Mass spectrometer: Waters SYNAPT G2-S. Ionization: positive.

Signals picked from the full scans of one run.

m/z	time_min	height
244.128	9.41	6.3e2
245.112	9.41	6.2e2
313.015	9.41	6.1e2
546.213	9.41	5.2e2
810.376	9.41	4.8e2
284.122	9.41	4.5e2
236.149	9.44	2.2e3
341.046	9.44	1.9e3
472.143	9.44	4.6e2
240.268	9.46	7.2e2
313.140	9.46	6.6e2
277.149	9.46	4.1e2
491.086	9.47	2.3e3
394.073	9.47	2.1e3
507.060	9.47	1.9e3
289.150	9.47	7.6e2
298.051	9.47	7.3e2
239.138	9.47	6.5e2
241.081	9.47	5.9e2
354.165	9.47	4.6e2
299.149	9.49	1.8e3
205.154	9.49	1.3e3
361.365	9.49	9.5e2
223.144	9.49	9.0e2
283.128	9.49	6.0e2
170.081	9.49	6.0e2
315.082	9.49	4.8e2
123.055	9.49	4.7e2
256.117	9.49	4.5e2
284.160	9.49	4.5e2
372.189	9.49	4.5e2
321.127	9.49	4.4e2
147.113	9.51	9.3e2
197.139	9.51	9.1e2
496.128	9.51	8.7e2
334.337	9.51	8.0e2
219.134	9.51	7.7e2
142.086	9.51	6.1e2
192.050	9.51	5.3e2
299.110	9.51	4.1e2
276.154	9.52	6.5e2
325.112	9.52	6.2e2
130.049	9.52	5.9e2
440.137	9.52	5.6e2
259.093	9.52	5.4e2
152.057	9.52	4.8e2
561.191	9.52	4.1e2
382.985	9.54	1.2e3
520.983	9.56	1.9e3
460.959	9.56	1.1e3
400.996	9.56	9.3e2
328.957	9.56	7.9e2
410.957	9.56	5.2e2
433.991	9.58	1.8e3
845.004	9.58	1.7e3
186.991	9.58	1.5e3
734.979	9.58	1.5e3
317.017	9.58	1.5e3
361.007	9.58	1.3e3
505.006	9.58	1.3e3
393.981	9.58	1.0e3
542.953	9.58	1.0e3
124.991	9.58	1.0e3
129.020	9.58	7.4e2
291.002	9.58	6.3e2
576.756	9.58	6.0e2
652.979	9.59	1.7e3
540.988	9.59	1.6e3
541.990	9.59	1.1e3
629.015	9.59	9.0e2
744.501	9.59	4.8e2
419.014	9.61	2.3e3
283.029	9.61	2.2e3
736.012	9.61	1.7e3
273.045	9.61	1.5e3
746.997	9.61	1.1e3
720.997	9.61	1.0e3
647.987	9.61	9.8e2
303.019	9.61	9.5e2
274.044	9.61	7.6e2
438.982	9.61	7.4e2
689.983	9.61	6.8e2
688.986	9.61	6.5e2
197.029	9.61	6.1e2
212.041	9.61	6.0e2
755.982	9.61	5.6e2
140.988	9.61	4.8e2
111.009	9.61	4.7e2
754.986	9.61	4.6e2
658.972	9.63	2.3e3
195.014	9.63	2.3e3
323.000	9.63	2.2e3
127.024	9.63	2.1e3
437.987	9.63	2.1e3
329.990	9.63	2.0e3
327.019	9.63	1.9e3
109.013	9.63	1.8e3
176.019	9.63	1.7e3
297.995	9.63	1.7e3
747.499	9.63	1.6e3
543.984	9.63	1.6e3
650.983	9.63	1.6e3
836.521	9.63	1.4e3
835.522	9.63	1.3e3
339.003	9.63	1.3e3
750.994	9.63	1.3e3
140.055	9.63	1.2e3
192.014	9.63	1.1e3
431.497	9.63	1.1e3
440.984	9.63	1.1e3
585.984	9.63	1.1e3
680.997	9.63	1.1e3
196.993	9.63	1.0e3
846.006	9.63	9.5e2
169.046	9.63	9.5e2
211.045	9.63	9.4e2
547.980	9.63	8.6e2
153.003	9.63	8.6e2
599.055	9.63	8.5e2
330.989	9.63	8.4e2
439.984	9.63	8.3e2
750.492	9.63	8.3e2
758.982	9.63	8.3e2
332.985	9.63	8.2e2
151.041	9.63	8.1e2
333.487	9.63	8.0e2
314.977	9.63	8.0e2
621.526	9.63	7.2e2
265.019	9.63	7.2e2
655.480	9.63	6.9e2
787.995	9.63	6.6e2
512.990	9.63	6.5e2
592.973	9.63	6.5e2
221.029	9.63	6.4e2
654.479	9.63	5.8e2
366.999	9.63	5.6e2
789.993	9.63	5.6e2
700.973	9.63	5.1e2
622.523	9.63	5.1e2
340.006	9.63	5.0e2
448.973	9.63	4.9e2
352.998	9.63	4.6e2
807.972	9.63	4.4e2
110.015	9.63	4.3e2
167.055	9.63	4.3e2
277.004	9.63	4.2e2
238.020	9.63	4.2e2
740.971	9.64	2.1e3
101.008	9.64	2.0e3
298.992	9.64	1.5e3
148.024	9.64	1.5e3
357.015	9.64	1.5e3
171.032	9.64	1.1e3
510.989	9.64	1.1e3
215.004	9.64	1.1e3
450.970	9.64	1.1e3
210.024	9.64	1.0e3
125.008	9.64	1.0e3
477.986	9.64	9.7e2
478.987	9.64	8.4e2
143.019	9.64	8.0e2
584.985	9.64	7.7e2
142.042	9.64	7.5e2
333.986	9.64	7.3e2
225.009	9.64	6.4e2
143.036	9.64	6.3e2
691.982	9.64	6.1e2
324.000	9.64	5.9e2
843.010	9.64	5.8e2
168.051	9.64	5.8e2
225.988	9.64	5.6e2
234.993	9.64	4.6e2
309.010	9.64	4.2e2
573.997	9.64	4.1e2
719.001	9.66	2.2e3
257.014	9.66	1.4e3
170.036	9.66	1.2e3
142.035	9.66	1.0e3
489.024	9.66	8.7e2
176.122	9.66	7.6e2
152.036	9.66	7.1e2
177.998	9.66	4.5e2
334.950	9.66	4.5e2
575.500	9.66	4.5e2
294.969	9.66	4.2e2
489.472	9.66	4.1e2
143.031	9.68	9.9e2
161.980	9.68	7.3e2
624.953	9.68	7.0e2
756.954	9.68	6.7e2
724.336	9.68	5.7e2
389.114	9.71	1.8e3
520.983	9.71	4.6e2
158.092	9.72	1.1e3
213.037	9.72	8.4e2
171.027	9.74	4.2e2
299.151	9.76	4.5e2
134.045	9.78	4.3e2
410.956	9.79	7.0e2
347.093	9.79	5.2e2
133.097	9.79	4.9e2
446.985	9.81	4.8e2
311.101	9.83	2.1e3
116.071	9.83	1.2e3
245.123	9.83	8.9e2
130.097	9.83	6.0e2
445.987	9.83	5.1e2
249.071	9.86	8.5e2
156.066	9.86	5.0e2
463.068	9.86	4.7e2
230.991	9.86	4.2e2
373.005	9.90	5.0e2
257.029	9.93	6.3e2
167.036	9.93	5.8e2
695.338	9.93	5.7e2
158.094	9.93	4.9e2
430.001	9.95	1.9e3
195.014	9.95	8.5e2
195.028	9.95	6.3e2
642.996	9.95	6.1e2
403.154	9.95	4.6e2
357.015	9.95	4.6e2
296.994	9.98	9.3e2
213.037	9.98	8.4e2
125.025	9.98	7.5e2
250.980	9.98	6.1e2
332.137	9.98	5.6e2
215.003	9.98	4.5e2
724.344	9.98	4.3e2
144.138	9.99	9.0e2
142.035	9.99	6.3e2
180.975	9.99	6.0e2
153.003	9.99	4.4e2
233.150	9.99	4.3e2
241.103	10.01	6.5e2
186.030	10.01	5.4e2
262.139	10.03	1.9e3
331.135	10.03	1.5e3
678.712	10.03	8.9e2
245.113	10.03	4.1e2
787.173	10.04	2.1e3
252.134	10.04	1.9e3
667.238	10.04	6.1e2
666.243	10.06	2.1e3
209.128	10.06	8.6e2
631.308	10.06	4.7e2
467.120	10.06	4.4e2
686.201	10.06	4.3e2
525.159	10.08	5.3e2
333.132	10.08	4.4e2
184.075	10.08	4.3e2
356.058	10.10	5.9e2
164.107	10.10	4.9e2
519.238	10.10	4.1e2
373.244	10.11	1.7e3
457.202	10.11	6.4e2
598.281	10.11	6.2e2
389.131	10.11	5.1e2
212.128	10.11	4.1e2
194.118	10.13	4.6e2
147.113	10.15	2.2e3
145.050	10.15	1.9e3
430.198	10.15	9.9e2
110.060	10.15	8.3e2
667.227	10.15	6.1e2
467.125	10.15	5.5e2
193.133	10.15	5.0e2
407.099	10.15	5.0e2
678.210	10.16	1.5e3
127.039	10.16	1.0e3
289.091	10.16	9.7e2
527.155	10.16	7.4e2
315.083	10.16	6.6e2
256.118	10.16	6.4e2
307.102	10.16	6.4e2
180.102	10.16	5.8e2
237.123	10.16	5.4e2
597.185	10.16	4.5e2
299.110	10.18	7.2e2
407.103	10.18	6.2e2
260.197	10.20	1.0e3
499.223	10.20	9.1e2
758.220	10.20	4.3e2
617.240	10.20	4.1e2
246.134	10.22	8.4e2
361.108	10.22	6.8e2
210.113	10.22	4.5e2
331.147	10.24	1.3e3
171.149	10.24	8.9e2
347.120	10.24	8.9e2
429.111	10.24	7.2e2
244.174	10.28	1.8e3
189.179	10.28	5.3e2
159.113	10.30	1.0e3
199.181	10.31	6.5e2
129.124	10.31	6.0e2
128.623	10.33	2.3e3
114.128	10.33	9.6e2
245.186	10.33	6.6e2
778.274	10.33	4.9e2
199.144	10.36	8.7e2
144.102	10.36	4.4e2
279.093	10.38	5.5e2
243.074	10.47	5.4e2
229.155	10.48	5.8e2
145.097	10.51	8.3e2
121.615	10.51	4.1e2
130.123	10.53	1.1e3
375.223	10.53	1.1e3
144.618	10.53	9.7e2
158.118	10.53	6.8e2
274.213	10.53	5.3e2
179.128	10.55	1.1e3
240.269	10.55	8.8e2
487.156	10.55	5.8e2
124.024	10.56	1.1e3
684.201	10.56	4.6e2
727.335	10.58	5.0e2
806.364	10.58	4.9e2
359.255	10.58	4.2e2
284.331	10.60	1.1e3
381.147	10.62	5.5e2
369.249	10.63	2.2e3
726.835	10.63	5.4e2
573.191	10.63	4.7e2
435.207	10.63	4.1e2
317.151	10.63	4.1e2
803.354	10.65	5.2e2
185.129	10.67	4.5e2
605.275	10.68	1.9e3
242.641	10.70	1.0e3
484.276	10.70	5.9e2
385.143	10.72	4.1e2
755.334	10.74	4.8e2
755.846	10.75	6.0e2
755.345	10.82	7.0e2
505.235	10.90	5.3e2
649.219	10.90	4.9e2
846.307	10.94	1.6e3
829.280	10.95	1.3e3
811.272	10.95	4.2e2
459.198	10.99	5.4e2
325.112	10.99	4.6e2
758.220	11.01	4.5e2
578.264	11.02	8.3e2
355.155	11.02	5.0e2
188.175	11.05	5.4e2
401.114	11.05	5.0e2
250.093	11.07	7.2e2
240.267	11.07	7.2e2
237.152	11.07	5.4e2
385.146	11.07	5.2e2
334.337	11.09	1.1e3
206.045	11.09	5.7e2
239.113	11.09	4.1e2
381.146	11.10	5.2e2
298.096	11.10	5.0e2
175.119	11.10	4.3e2
126.055	11.15	1.1e3
355.153	11.15	5.2e2
291.156	11.15	4.7e2
156.065	11.19	5.3e2
315.083	11.21	1.1e3
468.075	11.21	5.1e2
254.102	11.22	1.7e3
317.151	11.22	1.1e3
385.147	11.22	5.3e2
313.138	11.24	6.4e2
419.212	11.24	5.2e2
283.128	11.26	6.2e2
288.227	11.29	1.9e3
413.212	11.29	1.6e3
472.219	11.32	1.1e3
453.206	11.32	5.7e2
229.154	11.34	5.0e2
649.217	11.35	9.9e2
762.901	11.35	9.5e2
667.226	11.37	1.8e3
487.160	11.37	1.6e3
762.911	11.37	1.0e3
401.120	11.37	7.7e2
273.144	11.37	4.1e2
305.303	11.39	2.2e3
325.111	11.39	6.8e2
435.195	11.39	4.8e2
616.259	11.44	5.5e2
299.149	11.49	1.6e3
163.107	11.49	4.4e2
325.161	11.51	1.2e3
325.158	11.53	9.2e2
299.109	11.54	1.2e3
385.146	11.54	5.3e2
793.374	11.54	4.5e2
227.110	11.56	5.9e2
793.876	11.67	4.9e2
649.216	11.71	4.1e2
811.266	11.73	6.0e2
487.165	11.73	5.9e2
217.046	11.81	4.2e2
495.099	11.83	1.1e3
